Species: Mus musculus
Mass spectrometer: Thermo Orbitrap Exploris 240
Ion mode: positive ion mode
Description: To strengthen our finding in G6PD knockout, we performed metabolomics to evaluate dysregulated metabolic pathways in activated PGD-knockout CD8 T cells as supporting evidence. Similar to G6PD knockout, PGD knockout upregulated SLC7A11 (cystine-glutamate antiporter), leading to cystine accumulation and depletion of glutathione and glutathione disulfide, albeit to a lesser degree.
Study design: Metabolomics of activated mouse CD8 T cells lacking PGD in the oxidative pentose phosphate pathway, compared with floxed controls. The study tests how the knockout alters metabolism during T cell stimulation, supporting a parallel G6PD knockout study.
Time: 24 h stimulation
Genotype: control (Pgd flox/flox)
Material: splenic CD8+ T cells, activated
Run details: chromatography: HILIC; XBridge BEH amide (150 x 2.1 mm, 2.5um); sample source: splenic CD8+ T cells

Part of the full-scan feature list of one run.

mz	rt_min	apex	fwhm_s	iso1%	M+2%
656.914	15.72	7.9e5	16	-	-
460.925	15.72	7.3e5	23	-	-
866.982	15.72	7.1e5	14	22	-
608.992	15.72	6.7e5	12	38	-
128.954	15.74	5.2e7	13	1	1
504.889	15.74	1.0e6	26	-	-
268.990	15.74	9.7e5	17	-	-
493.898	15.74	7.8e5	21	-	-
350.919	15.74	7.8e5	20	-	-
438.917	15.75	1.2e6	29	-	-
269.006	15.75	1.1e6	19	-	-
187.991	15.75	9.7e5	25	-	-
187.000	15.75	7.7e5	16	-	-
316.921	15.77	5.6e6	29	-	-
210.957	15.77	2.5e6	30	-	-
268.916	15.77	9.5e5	25	-	-
173.078	15.78	1.5e6	40	-	-
400.903	15.78	1.5e6	29	5	-
422.885	15.78	1.2e6	30	-	-
356.914	15.78	7.3e5	31	-	-
234.918	15.80	8.8e6	8	2	1
274.910	15.80	3.8e6	6	2	-
164.930	15.80	3.2e6	29	-	-
318.900	15.80	2.1e6	7	-	-
424.865	15.80	8.3e5	6	-	-
446.846	15.80	7.9e5	6	-	-
128.953	15.82	3.7e7	5	-	-
168.946	15.82	5.2e6	8	-	-
340.882	15.82	1.8e6	7	2	-
186.912	15.82	1.6e6	7	-	-
226.905	15.82	1.1e6	8	-	-
402.883	15.82	7.8e5	7	-	-
261.131	15.83	3.8e6	39	10	1
305.157	15.83	1.8e6	37	11	-
142.948	15.83	1.3e6	10	-	-
217.105	15.85	5.5e6	40	8	1
239.149	16.02	2.9e6	13	-	-
184.073	16.07	6.9e5	25	3	-
157.083	16.10	2.1e6	10	-	-
195.122	16.13	4.0e6	19	-	-
239.149	16.13	2.9e6	23	-	-
151.096	16.13	7.3e5	19	-	-
133.097	16.37	9.9e6	18	5	5
195.123	16.40	4.1e6	16	-	-
156.077	16.48	8.4e5	21	-	-
203.150	16.74	1.6e6	11	7	6
283.175	16.77	8.3e5	187	11	1
151.096	16.86	7.6e5	44	-	-
156.077	16.92	1.6e6	32	-	-
157.083	16.92	1.6e6	86	-	-
195.123	17.02	5.4e6	37	-	-
265.112	17.02	1.1e6	49	12	4
239.149	17.04	3.3e6	53	-	-
151.097	17.04	1.2e6	101	5	-
132.102	17.04	9.6e5	34	-	-
256.175	17.04	9.0e5	52	11	-
175.119	17.06	3.7e7	11	6	-
135.102	17.13	1.4e6	29	6	-
147.113	17.20	2.2e6	15	5	1
130.086	17.20	7.4e5	15	6	-
300.202	17.22	1.3e6	57	-	-
195.123	17.36	4.6e6	21	-	-
239.149	17.36	3.0e6	6	-	-
189.160	17.73	7.5e5	16	6	-
156.077	17.81	1.3e6	55	-	-
